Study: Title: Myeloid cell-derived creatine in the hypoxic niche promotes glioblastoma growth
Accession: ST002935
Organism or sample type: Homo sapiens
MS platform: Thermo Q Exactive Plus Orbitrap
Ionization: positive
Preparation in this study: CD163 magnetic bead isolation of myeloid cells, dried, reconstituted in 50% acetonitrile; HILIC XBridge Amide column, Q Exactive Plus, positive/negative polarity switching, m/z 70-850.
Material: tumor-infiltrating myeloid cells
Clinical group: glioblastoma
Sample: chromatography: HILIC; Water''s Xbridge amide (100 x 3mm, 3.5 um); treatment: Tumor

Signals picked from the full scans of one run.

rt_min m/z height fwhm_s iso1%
4.44 565.282 2.5e4 15 -
4.44 465.261 1.9e4 19 -
4.44 64.017 1.6e4 12 -
4.44 473.278 1.4e4 16 -
4.44 378.675 1.4e4 16 -
4.44 91.095 1.3e4 17 -
4.48 717.365 3.4e4 12 -
4.48 155.093 1.8e4 22 -
4.48 168.052 1.8e4 25 -
4.48 85.152 1.7e4 96 -
4.48 134.118 1.4e4 33 -
4.51 400.342 3.7e4 15 -
4.51 195.113 1.9e4 21 -
4.51 226.048 1.6e4 15 -
4.54 122.071 2.8e4 104 -
4.54 135.079 2.7e4 54 -
4.54 626.285 2.5e4 21 -
4.57 84.057 1.1e5 8 -
4.57 66.034 8.9e4 226 -
4.57 320.716 2.2e4 29 -
4.57 89.071 2.1e4 27 -
4.57 181.033 1.7e4 21 -
4.60 79.029 4.7e5 38 -
4.60 333.076 1.7e5 12 17
4.60 80.037 4.0e4 133 -
4.60 68.050 2.3e4 71 -
4.60 153.102 2.2e4 106 -
4.60 85.067 1.8e4 36 -
4.60 149.071 1.2e4 19 -
4.64 172.206 6.7e4 19 -
4.64 479.359 5.1e4 31 -
4.64 111.055 2.6e4 104 -
4.64 536.335 1.7e4 20 -
4.64 164.067 1.6e4 18 -
4.64 722.507 1.6e4 18 -
4.64 230.248 1.5e4 10 -
4.64 302.944 1.2e4 14 -
4.67 154.086 1.9e4 17 -
4.67 183.124 1.9e4 25 -
4.67 240.144 1.5e4 34 -
